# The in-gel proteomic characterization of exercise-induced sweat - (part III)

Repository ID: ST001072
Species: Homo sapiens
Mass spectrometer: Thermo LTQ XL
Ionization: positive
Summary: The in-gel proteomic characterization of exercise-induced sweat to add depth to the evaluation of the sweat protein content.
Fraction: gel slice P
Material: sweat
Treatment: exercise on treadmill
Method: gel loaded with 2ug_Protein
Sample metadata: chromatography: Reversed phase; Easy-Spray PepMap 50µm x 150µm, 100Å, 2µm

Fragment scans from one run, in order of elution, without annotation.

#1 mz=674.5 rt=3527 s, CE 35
657.2:100 656.3:23 291.1:11
349.1:8 464.9:7 406.9:7
232.6:5 462.4:4 523.1:3
367.3:3 378.3:3 619.7:2
638.8:2 348.3:2 405.2:2
628.8:2

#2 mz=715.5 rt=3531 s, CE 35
290.9:100 233.2:64 349.2:48
407.2:44 465.1:36 348.5:25
657.2:20 232.4:13 697.4:13
406.4:12 523.2:10 483.2:10
425.3:9 581.1:8 367.3:7
309.3:6 639.2:6 346.9:6
271.2:5 696.4:5 522.4:4
695.3:4 274.5:4 230.8:4
541.0:3 698.1:3 405.4:3
290.2:3

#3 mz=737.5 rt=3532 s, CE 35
679.6:100 603.4:84 661.6:69
545.4:59 487.6:44 680.6:34
737.8:29 503.5:27 389.3:26
662.6:26 561.4:25 619.4:22
331.2:21 447.4:21 563.5:20
505.4:20 445.5:19 546.5:17
429.6:17 604.5:15 621.6:13
719.8:12 387.3:12 371.4:10
620.5:10 488.5:10 329.4:9
678.7:7

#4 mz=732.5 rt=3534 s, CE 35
715.3:100 714.6:13 348.8:12
291.1:12 406.9:9 233.1:7
522.9:5 465.2:5 464.5:4
581.0:2 290.3:2

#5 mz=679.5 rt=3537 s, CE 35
545.5:100 621.7:81 603.5:74
563.5:51 661.7:50 447.2:49
487.5:47 389.2:42 387.5:33
561.3:31 271.3:24 445.3:19
604.7:19 371.3:18 622.8:18
273.0:17 503.4:17 331.5:17
659.2:16 492.5:16 506.1:14
505.3:13 546.4:12 468.6:12
429.6:11 564.7:11 660.5:10
570.5:7

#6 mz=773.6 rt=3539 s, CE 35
348.9:100 465.1:70 291.1:69
233.0:66 407.2:34 523.1:33
367.2:27 639.1:26 754.9:24
715.0:22 755.6:18 541.3:15
406.2:15 425.2:13 231.1:12
290.5:11 288.9:11 522.5:10
464.3:9 251.2:9 349.6:9
348.2:9 581.3:9 580.5:9
599.3:9 737.8:8 334.2:6
309.4:5

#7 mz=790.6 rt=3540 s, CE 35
773.4:100 406.8:8 349.1:6
772.5:6 464.7:6 291.2:6
233.0:5 581.0:3 522.7:3
290.5:3

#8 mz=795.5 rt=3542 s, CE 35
737.8:100 661.6:86 795.7:80
603.5:78 719.6:76 545.5:58
738.7:45 447.5:39 720.7:34
331.3:31 662.7:30 604.5:30
389.4:29 561.4:28 677.5:27
621.5:26 503.5:25 619.6:25
487.4:24 505.4:22 563.5:21
777.7:20 679.6:18 445.4:17
387.3:17 429.4:16 736.8:15
620.6:14

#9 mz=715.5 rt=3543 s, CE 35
464.9:100 621.4:84 290.9:49
580.9:46 657.4:45 697.4:44
679.6:38 593.7:37 544.0:30
349.4:29 473.2:21 230.7:21
715.8:19 232.8:18

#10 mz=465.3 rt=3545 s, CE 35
175.0:100 409.3:47 273.1:44
309.5:41 419.8:40 359.3:39
407.2:38 437.4:29 339.4:26
393.1:25 417.6:24 157.0:23
310.2:22 361.6:21 233.1:20
215.0:20 429.1:19 465.4:19
173.0:19 331.5:19 447.1:16
311.6:16 216.0:14 291.2:12
403.2:11 159.1:11 416.9:11
149.2:11

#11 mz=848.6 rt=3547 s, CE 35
831.4:100 830.7:22 348.9:9
464.8:9 290.9:9 523.1:6
407.1:6 581.1:5 639.3:2

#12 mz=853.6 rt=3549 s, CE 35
853.8:100 719.7:93 661.7:82
777.7:72 603.6:51 447.3:41
720.7:41 795.7:40 545.4:36
487.4:34 389.4:33 662.6:28
778.7:27 561.5:24 796.7:24
505.5:24 677.6:23 737.6:23
445.3:23 621.7:22 619.6:22
331.3:22 835.7:20 604.7:19
679.7:17 563.6:17 735.7:13
387.2:13

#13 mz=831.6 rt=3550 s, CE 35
813.3:100 814.1:75 430.0:67
469.6:53 290.8:47 638.1:46
814.8:36 639.5:33 373.2:31
581.7:30 743.9:28 483.4:26
804.2:26 762.1:21 754.9:17
349.2:16

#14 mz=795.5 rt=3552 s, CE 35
719.6:100 795.8:84 661.5:77
603.5:74 545.4:72 389.4:70
505.5:63 503.5:63 447.5:53
720.6:52 487.3:50 604.8:49
737.6:46 561.4:38 777.8:36
621.7:36 679.6:29 738.7:26
620.7:22 562.4:20 619.8:18
446.6:17 429.5:15 445.4:14
330.7:14 663.1:13 387.4:13
662.4:12

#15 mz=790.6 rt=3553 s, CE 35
773.4:100 772.5:22 523.5:15
638.6:15 348.7:12 522.8:7
407.1:6 465.1:6 770.3:6
233.2:6 290.9:4 581.3:3
483.2:3 389.2:3 639.4:3
754.0:2

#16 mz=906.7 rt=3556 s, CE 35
889.4:100 888.6:14 349.1:7
522.6:5 465.1:4 581.2:4
406.5:4 407.2:4 291.2:4
580.5:3 638.8:3 870.8:2

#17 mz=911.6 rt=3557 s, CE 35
911.7:100 777.7:50 835.7:48
719.7:33 661.6:33 853.7:30
603.5:29 619.5:21 505.4:20
389.4:19 778.8:18 836.8:17
447.4:15 561.4:14 621.6:13
677.5:13 735.7:13 793.7:13
720.7:13 662.6:12 893.6:12
563.5:12 545.4:10 445.2:10
604.6:10 737.6:10 331.3:10
503.5:9

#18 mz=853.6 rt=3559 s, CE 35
853.8:100 795.7:56 661.5:53
719.6:39 777.8:39 447.4:27
545.5:22 603.4:22 720.7:20
621.5:17 662.6:16 778.7:16
487.6:15 505.5:15 503.6:14
563.7:14 737.6:12 796.8:12
677.7:11 561.6:11 445.5:10
604.6:8 835.8:8 619.6:7
736.6:7 389.2:7 371.2:7
680.5:7

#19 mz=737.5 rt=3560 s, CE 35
690.5:100 661.6:72 487.4:65
603.6:56 545.4:49 561.4:38
679.5:38 662.6:31 503.5:31
719.8:29 737.5:29 619.6:29
604.6:27 331.3:27 546.5:25
680.7:24 691.6:22 505.5:21
429.4:21 621.6:21 371.5:18
389.4:17 447.2:16 563.7:16
329.2:16 620.9:14 387.5:13
633.9:13

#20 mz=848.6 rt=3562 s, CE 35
831.5:100 830.9:86 407.2:20
606.3:12 719.6:8 661.7:8
774.6:8 465.2:7 639.1:7
746.0:6 522.8:5 773.4:3

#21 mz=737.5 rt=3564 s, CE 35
603.5:100 661.6:82 545.5:72
679.6:69 389.3:63 561.3:56
487.5:44 604.6:41 621.5:38
331.4:38 429.5:36 680.6:34
447.4:33 737.8:32 719.5:29
505.5:26 504.7:25 662.7:24
445.4:23 619.5:23 387.3:20
690.7:17 503.4:17 546.3:17
563.3:14 488.5:14 446.4:12
562.2:12

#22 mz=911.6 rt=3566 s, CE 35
911.8:100 835.8:83 853.7:71
777.8:64 603.7:56 719.6:53
661.5:46 854.9:41 447.5:34
563.5:24 545.6:22 621.7:20
735.7:18 604.9:17 737.5:17
679.8:16 720.7:15 487.5:14
430.2:13 331.5:13 445.5:13
836.7:13 448.6:12 505.5:12
429.6:12 332.6:12 619.6:11
893.8:11

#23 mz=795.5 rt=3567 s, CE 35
661.6:100 603.5:73 719.7:73
748.6:70 545.6:54 737.7:52
720.7:51 389.3:45 749.8:41
487.1:31 662.6:31 503.4:31
795.7:30 690.8:28 706.5:26
738.6:24 680.1:23 429.5:22
604.5:22 564.7:21 505.6:20
447.5:19 563.6:18 561.8:16
737.0:14 329.2:14 504.7:14
546.6:13

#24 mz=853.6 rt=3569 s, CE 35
806.8:100 853.7:84 603.5:65
777.7:57 719.6:53 796.7:50
661.5:44 720.8:36 545.6:36
795.7:34 447.4:33 807.7:28
563.4:24 561.8:21 505.3:20
621.6:20 735.7:19 749.7:18
387.0:18 389.3:17 677.7:16
620.6:16 429.3:14 662.6:13
604.6:13 561.1:13 488.3:12
837.0:11

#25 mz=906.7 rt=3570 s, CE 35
888.9:100 889.6:49 558.2:24
264.7:14 814.3:14 638.9:12
597.2:12 523.3:9 697.1:8
465.0:8 639.6:6 844.5:6
755.1:5 483.4:5 349.0:5

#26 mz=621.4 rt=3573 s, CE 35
563.5:100 545.4:83 487.5:74
429.4:62 389.3:56 387.3:33
329.3:31 488.3:25 603.5:21
447.4:21 331.2:21 505.6:21
445.3:17 503.5:17 546.7:16
371.3:16 564.5:15 273.3:13
212.9:11 430.3:9 431.5:8
255.3:6 574.5:6 602.6:5
446.7:5 593.4:5 486.8:4
241.2:4

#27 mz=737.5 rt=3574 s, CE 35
661.6:100 603.7:95 679.7:70
545.5:63 487.4:52 447.4:48
389.3:45 563.5:43 488.5:35
331.5:33 619.5:32 662.7:30
429.4:29 505.6:29 737.8:28
719.7:25 446.5:24 330.9:20
445.3:18 604.6:17 503.4:17
504.4:16 561.6:14 371.3:13
430.8:11 387.5:10 692.5:10
720.6:10

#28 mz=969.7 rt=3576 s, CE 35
969.7:100 911.7:82 719.6:48
894.8:35 677.6:33 777.9:31
835.9:31 505.7:27 912.6:24
853.9:21 563.5:20 779.0:15
836.8:14 893.8:14 720.7:13
445.5:12 897.3:12 619.5:11
923.7:10 448.5:9 311.0:9
737.7:9 621.5:9 447.3:9
545.4:9 603.4:9 661.8:8
793.8:8

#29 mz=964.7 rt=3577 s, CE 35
947.1:100 524.4:44 927.4:30
290.8:28 391.3:24 425.1:16
729.6:13

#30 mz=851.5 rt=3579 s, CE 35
805.7:100 747.8:15 833.2:13
734.8:10 777.7:9 763.0:8
737.5:7 748.4:5 795.8:4
273.2:3 834.0:3 807.0:3
689.6:2 705.6:2
